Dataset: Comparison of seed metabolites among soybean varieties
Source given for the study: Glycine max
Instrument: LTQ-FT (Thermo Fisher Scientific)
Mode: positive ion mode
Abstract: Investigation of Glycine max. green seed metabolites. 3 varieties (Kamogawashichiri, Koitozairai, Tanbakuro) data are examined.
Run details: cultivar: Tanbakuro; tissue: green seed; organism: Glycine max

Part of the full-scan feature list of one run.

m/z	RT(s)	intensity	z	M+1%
449.081	991	4.8e3	-	-
449.088	991	4.5e3	1	21
915.220	991	2.9e3	-	-
610.170	991	2.2e3	-	-
224.551	991	2.0e3	-	-
224.552	991	8.4e2	-	-
467.126	994	2.5e3	-	-
484.145	994	2.3e3	-	-
379.038	994	2.1e3	-	-
467.103	994	2.0e3	-	-
449.135	994	1.1e3	-	-
1102.617	994	1.0e3	-	-
648.208	996	4.5e3	-	-
337.162	996	1.9e3	-	-
378.016	996	1.5e3	-	-
198.185	996	7.2e2	-	-
379.043	998	9.7e2	-	-
435.129	1004	5.0e3	-	-
377.041	1004	1.7e3	-	-
469.354	1004	1.7e3	-	-
540.612	1006	1.3e3	-	-
464.140	1009	4.9e3	-	-
357.082	1009	1.9e3	-	-
376.019	1009	1.5e3	-	-
464.125	1009	8.5e2	-	-
405.197	1014	1.0e3	-	-
380.042	1014	8.6e2	-	-
811.444	1014	8.4e2	-	-
324.207	1014	8.2e2	-	-
382.029	1014	7.2e2	-	-
526.149	1017	2.8e3	-	-
1146.757	1017	1.5e3	1	65
551.854	1017	1.4e3	-	-
360.144	1020	3.2e3	-	-
378.016	1020	1.5e3	-	-
1118.551	1020	9.2e2	-	-
810.851	1020	8.6e2	-	-
611.287	1020	7.1e2	-	-
304.634	1023	1.4e3	-	-
304.638	1023	8.6e2	-	-
1139.747	1023	8.0e2	-	-
540.622	1025	7.1e2	3	75
408.223	1028	3.2e3	-	-
1118.814	1028	1.3e3	-	-
612.208	1028	9.0e2	-	-
541.281	1028	8.8e2	-	-
810.984	1028	7.5e2	-	-
540.613	1031	1.9e3	-	-
378.015	1031	1.4e3	-	-
610.259	1031	1.1e3	-	-
810.392	1034	1.2e3	-	-
304.641	1034	1.1e3	-	-
467.119	1036	2.3e3	-	-
1123.706	1036	8.7e2	-	-
1119.816	1039	1.0e3	-	-
1119.648	1039	9.3e2	-	-
610.297	1039	7.7e2	-	-
609.242	1042	1.2e3	-	-
609.255	1045	2.8e3	-	-
609.307	1045	1.8e3	-	-
1118.688	1045	1.8e3	1	71
1119.776	1045	1.1e3	-	-
625.276	1048	4.9e3	1	22
1139.654	1048	4.7e3	1	74
469.354	1048	1.9e3	-	-
236.184	1048	1.8e3	-	-
376.019	1048	1.6e3	-	-
810.898	1048	1.1e3	-	-
1101.534	1051	9.0e2	-	-
1139.740	1051	7.2e2	-	-
407.210	1053	3.8e3	-	-
794.382	1053	3.0e3	-	-
406.214	1053	2.5e3	-	-
1139.616	1053	1.1e3	-	-
1101.577	1053	8.9e2	-	-
360.135	1056	2.8e3	-	-
1123.678	1056	2.4e3	1	75
810.349	1056	1.0e3	-	-
810.326	1056	1.0e3	2	91
406.224	1056	9.4e2	-	-
867.212	1058	2.9e3	1	43
266.232	1058	1.4e3	-	-
610.233	1061	1.1e3	-	-
289.569	1063	3.3e3	-	-
579.183	1063	2.8e3	-	-
391.284	1063	2.3e3	-	-
1102.580	1063	1.1e3	-	-
420.179	1065	2.6e3	-	-
376.019	1065	1.7e3	-	-
540.947	1065	1.6e3	3	72
579.049	1065	7.2e2	-	-
1157.387	1068	1.6e3	-	-
1099.490	1068	1.5e3	-	-
289.576	1070	3.7e3	-	-
290.075	1070	3.2e3	-	-
580.187	1070	3.0e3	-	-
289.572	1070	2.6e3	-	-
289.562	1070	1.8e3	-	-
289.559	1070	1.7e3	-	-
1187.423	1070	1.7e3	-	-
289.581	1070	1.7e3	-	-
580.199	1070	1.3e3	-	-
235.178	1070	1.3e3	-	-
289.579	1070	1.2e3	-	-
290.071	1072	2.8e3	-	-
579.187	1072	2.6e3	-	-
579.198	1072	2.1e3	-	-
984.321	1072	1.4e3	-	-
289.564	1072	1.4e3	-	-
967.263	1074	2.4e3	-	-
198.185	1074	1.6e3	-	-
249.206	1074	1.4e3	-	-
235.185	1074	1.3e3	-	-
811.375	1074	8.9e2	-	-
227.124	1076	4.2e3	-	-
227.130	1076	3.6e3	-	-
389.171	1076	2.7e3	-	-
389.188	1076	2.5e3	-	-
389.193	1076	2.3e3	-	-
378.050	1076	8.6e2	-	-
1005.004	1078	3.4e3	-	-
266.232	1078	1.9e3	-	-
378.046	1078	1.2e3	-	-
378.016	1080	2.0e3	-	-
1494.597	1080	1.5e3	-	-
1102.536	1080	8.7e2	-	-
451.141	1085	3.7e3	1	36
289.070	1085	2.9e3	-	-
918.184	1085	2.6e3	-	-
613.176	1085	2.4e3	-	-
918.155	1085	2.4e3	1	37
1368.384	1087	4.2e3	-	-
469.134	1087	4.2e3	-	-
918.210	1087	3.1e3	-	-
918.301	1087	3.1e3	1	67
918.328	1087	2.8e3	-	-
899.225	1087	2.6e3	-	-
1059.397	1087	2.3e3	-	-
449.094	1087	2.1e3	-	-
225.555	1087	1.9e3	-	-
449.081	1087	1.8e3	-	-
225.554	1087	1.7e3	-	-
449.088	1087	1.7e3	-	-
450.607	1087	1.5e3	-	-
225.566	1087	1.4e3	-	-
289.064	1087	7.3e2	-	-
289.071	1089	3.2e3	-	-
1351.488	1089	1.7e3	-	-
1352.433	1089	1.7e3	-	-
450.097	1089	1.1e3	-	-
1035.473	1091	2.3e3	2	83
468.160	1091	7.0e2	-	-
229.143	1094	1.5e3	-	-
540.612	1096	1.7e3	-	-
810.460	1096	1.1e3	-	-
1118.634	1096	1.1e3	-	-
810.893	1096	7.8e2	-	-
519.243	1099	4.8e3	-	-
571.130	1099	1.7e3	-	-
810.441	1099	1.5e3	1	37
481.115	1099	1.1e3	-	-
1139.654	1101	3.2e3	1	64
551.351	1101	1.4e3	2	99
304.635	1101	9.5e2	-	-
810.327	1101	7.5e2	-	-
404.228	1104	3.5e3	-	-
1120.734	1104	2.4e3	-	-
469.354	1104	2.0e3	-	-
266.232	1104	1.7e3	-	-
810.395	1104	1.3e3	-	-
810.873	1104	1.3e3	2	79
626.280	1104	1.1e3	-	-
810.962	1104	1.1e3	-	-
610.299	1104	9.1e2	-	-
609.243	1104	8.7e2	-	-
304.641	1104	8.6e2	-	-
387.213	1107	8.4e2	-	-
867.163	1110	5.0e3	1	50
867.113	1110	3.6e3	1	52
378.029	1110	1.2e3	-	-
867.251	1112	2.8e3	1	70
867.263	1112	2.5e3	-	-
376.053	1112	9.9e2	-	-
625.290	1112	8.8e2	-	-
1119.777	1112	8.1e2	-	-
810.850	1112	7.9e2	-	-
376.019	1115	1.7e3	-	-
695.255	1117	4.9e3	-	-
378.016	1119	1.8e3	-	-
378.046	1119	1.4e3	-	-
145.543	1121	4.2e3	-	-
291.073	1121	4.0e3	-	-
598.168	1121	2.8e3	1	47
871.272	1121	2.7e3	-	-
291.098	1121	2.5e3	-	-
291.069	1121	2.3e3	-	-
406.211	1121	2.3e3	-	-
145.540	1121	2.0e3	-	-
291.101	1121	1.9e3	-	-
888.327	1121	1.7e3	-	-
